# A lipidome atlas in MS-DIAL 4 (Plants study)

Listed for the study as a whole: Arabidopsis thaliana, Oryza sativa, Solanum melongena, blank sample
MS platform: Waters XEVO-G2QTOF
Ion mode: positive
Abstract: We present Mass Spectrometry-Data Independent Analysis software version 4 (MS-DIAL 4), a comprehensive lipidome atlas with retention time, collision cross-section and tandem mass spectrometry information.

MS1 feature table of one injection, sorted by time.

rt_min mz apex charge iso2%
10.65 619.608 5.0e2 - -
10.65 915.691 4.0e2 - -
10.65 972.906 3.9e2 - -
10.65 1004.752 3.8e2 - -
10.67 1038.945 5.9e2 - -
10.67 418.245 3.7e2 - -
10.69 1067.765 2.3e3 1 -
10.69 151.095 1.4e3 - -
10.69 892.873 1.1e3 1 -
10.69 1034.937 9.6e2 - -
10.72 983.849 2.3e3 - -
10.72 999.827 1.2e3 1 -
10.72 1006.933 1.1e3 - -
10.72 251.185 9.9e2 - -
10.72 893.532 7.7e2 - -
10.72 1049.939 6.6e2 - -
10.72 1008.922 6.1e2 - -
10.72 1048.931 6.1e2 - -
10.72 966.909 4.6e2 - -
10.72 938.874 4.3e2 - -
10.72 681.619 4.2e2 - -
10.72 856.806 3.6e2 - -
10.72 994.930 3.2e2 - -
10.72 391.237 2.7e2 - -
10.74 718.741 1.9e3 1 23
10.74 1094.980 1.2e3 1 -
10.74 891.867 1.0e3 - -
10.74 719.754 7.0e2 1 -
10.74 251.189 1.2e3 - -
10.74 419.321 4.6e2 - -
10.74 228.197 4.6e2 - -
10.74 280.163 3.3e2 - -
10.75 871.575 1.2e3 - -
10.75 992.900 6.7e2 - -
10.75 125.109 4.9e2 - -
10.75 1002.923 4.3e2 - -
10.76 399.124 7.0e2 - -
10.76 409.377 4.1e2 - -
10.76 371.311 3.2e2 - -
10.76 117.091 2.8e2 - -
10.77 878.868 6.9e2 - -
10.77 139.045 4.4e2 - -
10.77 975.915 3.3e2 - -
10.78 171.147 8.1e2 - -
10.78 419.308 7.0e2 - -
10.79 207.163 3.9e2 - -
10.79 1000.916 3.8e2 - -
10.79 1007.952 3.5e2 - -
10.79 170.153 3.1e2 - -
10.80 876.848 2.3e3 - -
10.80 1019.941 9.1e2 - -
10.80 158.154 4.0e2 - -
10.80 1018.931 3.9e2 - -
10.80 1068.760 3.5e2 - -
10.80 449.325 3.4e2 - -
10.80 111.093 9.5e2 - -
10.80 882.869 4.5e2 - -
10.80 199.171 6.4e2 - -
10.80 413.267 5.2e2 - -
10.80 1021.930 4.8e2 - -
10.80 428.379 4.2e2 - -
10.80 1210.037 3.1e2 - -
10.80 889.871 2.9e2 - -
10.80 172.093 2.9e2 - -
10.81 167.037 6.1e2 - -
10.81 536.444 5.1e2 - -
10.81 450.341 3.4e2 - -
10.81 877.842 7.7e2 - -
10.81 156.138 6.6e2 - -
10.81 195.125 5.6e2 - -
10.81 964.929 4.4e2 - -
10.81 139.041 3.8e2 - -
10.81 271.273 3.3e2 - -
10.82 917.878 5.1e2 - -
10.82 418.245 5.0e2 - -
10.82 209.078 3.5e2 - -
10.82 1017.919 3.2e2 - -
10.82 707.743 2.9e2 - -
10.82 157.135 2.9e2 - -
10.82 156.116 2.7e2 - -
10.82 1005.907 6.7e2 - -
10.82 851.823 5.8e2 - -
10.82 881.854 4.0e2 - -
10.82 103.112 4.0e2 - -
10.83 149.024 1.8e3 - -
10.83 121.122 8.7e2 - -
10.83 965.924 6.3e2 - -
10.83 1015.947 6.3e2 - -
10.83 893.547 5.7e2 - -
10.83 1025.896 5.5e2 - -
10.83 758.566 5.1e2 - -
10.83 744.760 1.0e3 - -
10.83 251.186 9.5e2 - -
10.83 228.199 6.5e2 - -
10.83 114.093 5.6e2 - -
10.83 706.741 4.8e2 - -
10.83 715.508 3.9e2 - -
10.83 966.903 3.7e2 - -
10.84 1004.914 8.2e2 - -
10.84 936.883 3.7e2 - -
